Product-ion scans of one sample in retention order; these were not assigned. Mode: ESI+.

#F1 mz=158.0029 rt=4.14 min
m/z 78.9972  7 / 97.0076  36 / 106.9920  42 / 125.0025  100

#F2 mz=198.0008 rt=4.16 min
m/z 84.9597  6 / 106.9920  16 / 125.0026  39 / 156.9745  8 / 158.0029  20 / 174.9850  100 / 175.9555  6 / 176.0134  12 / 179.9902  5 / 198.0009  44

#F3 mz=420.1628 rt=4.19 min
m/z 90.9765  4 / 216.0990  13 / 234.1116  2 / 342.0950  2 / 350.8846  2 / 368.8918  2 / 374.8495  2 / 378.8752  11 / 396.8862  9 / 420.1629  100

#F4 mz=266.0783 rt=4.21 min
m/z 84.9601  8 / 220.9058  15 / 221.9252  9 / 224.9287  8 / 225.9963  12 / 230.9305  13 / 232.9350  4 / 233.9359  5 / 238.0839  51 / 266.0786  100

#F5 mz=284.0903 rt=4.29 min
m/z 84.9599  10 / 236.9506  11 / 249.9033  6 / 260.9138  20 / 260.9336  18 / 260.9616  5 / 262.9182  23 / 263.9179  11 / 267.9124  6 / 284.0914  100

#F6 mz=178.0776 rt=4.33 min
m/z 84.9598  100 / 102.9704  24 / 120.9810  12 / 161.9582  29 / 163.9625  7 / 166.9500  10 / 170.9634  19 / 172.9524  9 / 175.9556  47 / 178.0778  87

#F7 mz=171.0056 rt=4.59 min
m/z 84.9599  6 / 88.9527  100 / 89.0711  7 / 97.0077  15 / 106.9632  25 / 120.0238  9 / 124.9738  12 / 130.0081  13 / 147.9898  7 / 148.0184  24

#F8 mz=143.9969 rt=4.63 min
m/z 56.9653  10 / 70.0128  15 / 79.0180  90 / 84.9598  100 / 88.0232  37 / 102.9702  20 / 120.0236  12 / 120.9808  8 / 121.9661  17 / 122.0192  9

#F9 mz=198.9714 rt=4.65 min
m/z 84.9598  12 / 97.0076  14 / 106.9920  45 / 125.0026  100 / 158.0030  52 / 174.9850  35 / 175.9555  12 / 176.0134  33 / 176.9805  9 / 184.9609  6

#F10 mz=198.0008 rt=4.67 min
m/z 84.9598  8 / 97.0076  7 / 106.9920  23 / 125.0025  54 / 156.9744  7 / 158.0029  30 / 174.9850  100 / 175.9553  8 / 176.0133  17 / 198.0009  42

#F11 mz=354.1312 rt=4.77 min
m/z 90.9767  2 / 266.0275  1 / 290.8961  14 / 290.9261  1 / 302.8958  1 / 308.9063  10 / 326.1004  3 / 329.8947  1 / 335.9449  3 / 354.1314  100

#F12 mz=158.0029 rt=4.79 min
m/z 78.9972  7 / 97.0076  36 / 106.9920  41 / 125.0026  100

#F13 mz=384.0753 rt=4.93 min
m/z 292.0859  4 / 296.8702  4 / 298.0744  3 / 314.8816  18 / 316.0855  22 / 328.0854  16 / 332.8932  7 / 334.0959  8 / 346.0966  13 / 384.0756  100

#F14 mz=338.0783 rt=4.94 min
m/z 232.9283  100 / 250.9388  74 / 286.9322  56 / 291.8962  34 / 292.8948  34 / 296.9149  38 / 309.9059  35 / 314.8819  88 / 314.9266  98 / 338.0753  63

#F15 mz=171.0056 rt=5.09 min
m/z 84.9598  5 / 88.9526  100 / 89.0709  7 / 97.0076  13 / 106.9632  24 / 120.0237  8 / 124.9738  10 / 130.0081  12 / 147.9897  7 / 148.0182  21

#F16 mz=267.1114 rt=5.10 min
m/z 191.9416  6 / 220.9065  10 / 221.9252  10 / 225.9970  12 / 230.9301  7 / 234.9517  13 / 244.9361  44 / 244.9608  3 / 262.9464  17 / 267.1126  100

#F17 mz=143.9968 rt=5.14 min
m/z 56.9652  11 / 70.0128  17 / 79.0180  100 / 84.9598  76 / 88.0232  39 / 102.9702  17 / 120.0236  7 / 120.9808  7 / 121.9661  20 / 122.0192  7

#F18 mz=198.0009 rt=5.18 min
m/z 74.9312  7 / 84.9598  10 / 97.0077  10 / 106.9919  35 / 125.0025  74 / 158.0030  39 / 174.9850  100 / 175.9553  11 / 176.0133  25 / 198.0009  45

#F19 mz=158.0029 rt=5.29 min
m/z 78.9972  6 / 97.0077  38 / 106.9920  41 / 125.0026  100

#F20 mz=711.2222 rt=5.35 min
m/z 316.0854  14 / 334.0960  4 / 370.0596  5 / 398.0914  100 / 399.0946  9 / 416.1017  29

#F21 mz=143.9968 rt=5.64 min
m/z 56.9652  10 / 70.0128  17 / 79.0180  100 / 84.9598  50 / 88.0232  37 / 102.9702  11 / 120.9808  4 / 121.9661  18 / 122.0192  4

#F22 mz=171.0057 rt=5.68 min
m/z 84.9598  4 / 88.9527  100 / 89.0710  7 / 97.0077  8 / 106.9632  22 / 120.0238  5 / 124.9738  9 / 130.0081  6 / 147.9898  6 / 148.0181  11

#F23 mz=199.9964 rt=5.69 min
m/z 84.9598  22 / 97.0076  15 / 106.9920  42 / 125.0026  100 / 128.9509  14 / 146.9614  12 / 158.0030  45 / 176.0134  27 / 176.9810  43 / 199.9966  46

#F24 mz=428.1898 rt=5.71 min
m/z 56.9653  5 / 136.9213  4 / 154.9323  18 / 172.9429  56 / 190.9534  45 / 323.1199  29 / 341.1309  100 / 342.1341  8 / 359.1418  11 / 364.1470  4

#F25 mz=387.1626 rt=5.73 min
m/z 154.9322  24 / 172.9429  83 / 190.9533  72 / 318.9053  18 / 323.1201  30 / 336.9146  21 / 341.1310  100 / 346.8992  42 / 359.1407  13 / 364.9102  43

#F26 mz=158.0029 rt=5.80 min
m/z 78.9972  6 / 84.9598  4 / 97.0077  35 / 106.9920  41 / 125.0026  100

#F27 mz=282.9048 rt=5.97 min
m/z 84.9599  100 / 217.9525  31 / 218.9482  46 / 232.9280  77 / 235.9624  29 / 236.9605  66 / 242.9231  25 / 250.9389  44 / 253.9129  44 / 262.9178  99

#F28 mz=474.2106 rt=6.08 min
m/z 232.9284  21 / 250.9393  10 / 351.1299  4 / 387.1523  48 / 405.1623  100 / 406.1647  11 / 423.1744  14 / 428.1782  8 / 428.8398  9

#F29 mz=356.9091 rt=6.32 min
m/z 90.9768  100 / 220.9351  69 / 288.9221  32 / 292.8940  4 / 320.8589  4

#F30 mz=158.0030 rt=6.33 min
m/z 56.9653  6 / 74.9312  6 / 78.9972  7 / 84.9599  11 / 90.9767  10 / 97.0077  37 / 102.0914  9 / 106.9920  41 / 125.0026  100 / 128.0193  8

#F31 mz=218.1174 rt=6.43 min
m/z 84.9600  4 / 105.0336  4 / 154.9428  3 / 154.9575  4 / 162.0912  5 / 163.9631  12 / 172.9524  13 / 172.9681  5 / 200.9259  3 / 218.1181  100

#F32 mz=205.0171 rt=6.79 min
m/z 56.9654  32 / 90.9768  22 / 97.9916  20 / 113.9638  90 / 116.0022  18 / 131.9744  53 / 161.9584  18 / 184.9416  17 / 193.9459  100 / 200.9470  24

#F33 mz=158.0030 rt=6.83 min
m/z 74.9311  14 / 76.9282  7 / 78.9971  6 / 84.9599  19 / 90.9767  29 / 97.0077  34 / 102.0914  19 / 106.9920  37 / 125.0026  100 / 128.0194  14

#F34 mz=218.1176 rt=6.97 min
m/z 82.9451  4 / 84.9599  4 / 105.0337  8 / 154.9420  3 / 163.9629  5 / 172.9534  19 / 180.9313  4 / 190.9636  4 / 200.9257  4 / 218.1181  100

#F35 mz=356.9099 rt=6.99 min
m/z 90.9767  100 / 220.9349  65 / 288.9220  27 / 320.8597  7

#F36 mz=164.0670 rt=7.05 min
m/z 82.0140  11 / 84.9598  5 / 100.0244  100 / 101.0255  6 / 105.0337  10 / 113.9636  8 / 118.0350  41 / 123.0403  6 / 131.9744  6

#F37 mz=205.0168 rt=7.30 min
m/z 56.9653  26 / 90.9768  19 / 97.9913  20 / 113.9638  100 / 116.0021  18 / 131.9743  57 / 154.9906  12 / 191.9415  7 / 193.9460  56 / 200.9471  7

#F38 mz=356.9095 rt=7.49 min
m/z 90.9767  100 / 220.9348  63 / 288.9217  26 / 320.8594  5

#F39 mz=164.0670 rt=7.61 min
m/z 82.0139  14 / 100.0244  100 / 101.0253  7 / 105.0336  12 / 113.9639  15 / 118.0349  41 / 123.0403  8 / 131.9744  8 / 148.0869  9

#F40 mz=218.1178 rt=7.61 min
m/z 82.9450  21 / 90.9769  5 / 105.0339  4 / 154.9424  4 / 154.9579  4 / 163.9622  5 / 172.9527  19 / 195.9677  4 / 200.9255  7 / 218.1181  100

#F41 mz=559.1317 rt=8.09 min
m/z 93.4691  4 / 375.5346  5 / 400.5615  5 / 493.0219  5 / 559.1328  100

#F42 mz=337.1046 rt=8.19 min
m/z 90.9768  4 / 133.1281  3 / 207.9626  3 / 214.9171  4 / 232.9273  6 / 278.9024  13 / 290.8960  6 / 300.8838  4 / 308.9064  13 / 337.1023  100

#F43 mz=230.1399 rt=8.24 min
m/z 51.0103  2 / 84.9597  4 / 143.9401  3 / 148.0867  21 / 175.9559  14 / 177.1262  3 / 184.9609  12 / 189.1136  5 / 210.8735  3 / 230.1403  100

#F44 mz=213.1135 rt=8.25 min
m/z 82.9450  5 / 84.9597  3 / 88.0758  22 / 88.9525  10 / 106.9628  4 / 125.9882  3 / 143.0023  3 / 143.9987  3 / 149.9406  12 / 213.1136  100

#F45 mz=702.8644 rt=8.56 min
m/z 90.9766  47 / 158.9642  61 / 160.8075  6 / 226.9516  100 / 362.9276  16

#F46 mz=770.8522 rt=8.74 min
m/z 89.0599  6 / 90.9765  53 / 158.9642  68 / 221.9706  5 / 226.9516  100 / 362.9245  10 / 553.9957  6 / 570.4587  6 / 586.4333  5 / 642.0900  6

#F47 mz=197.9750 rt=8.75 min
m/z 60.0444  5 / 62.9821  100 / 71.0933  5 / 95.9302  6 / 116.8755  7 / 129.1044  6 / 129.9875  83 / 150.9734  6

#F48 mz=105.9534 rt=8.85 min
m/z 59.0070  7 / 64.0161  96 / 64.9276  100

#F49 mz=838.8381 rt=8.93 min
m/z 86.0318  5 / 90.9767  43 / 158.9641  40 / 226.9514  100 / 355.3751  6 / 362.9258  21 / 407.7196  5 / 430.9111  9 / 584.9712  6 / 666.1993  6

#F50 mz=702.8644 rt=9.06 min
m/z 90.9767  44 / 158.9643  54 / 226.9517  100 / 294.9379  5 / 362.9257  14

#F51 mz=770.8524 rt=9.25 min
m/z 90.9767  39 / 158.9642  49 / 226.9518  100 / 362.9260  15 / 430.9149  8

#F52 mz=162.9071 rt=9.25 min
m/z 75.9150  17 / 105.0335  100

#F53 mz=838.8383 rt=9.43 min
m/z 90.9768  30 / 158.9642  45 / 226.9516  100 / 362.9276  14 / 430.9123  16

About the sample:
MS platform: Q Exactive
Study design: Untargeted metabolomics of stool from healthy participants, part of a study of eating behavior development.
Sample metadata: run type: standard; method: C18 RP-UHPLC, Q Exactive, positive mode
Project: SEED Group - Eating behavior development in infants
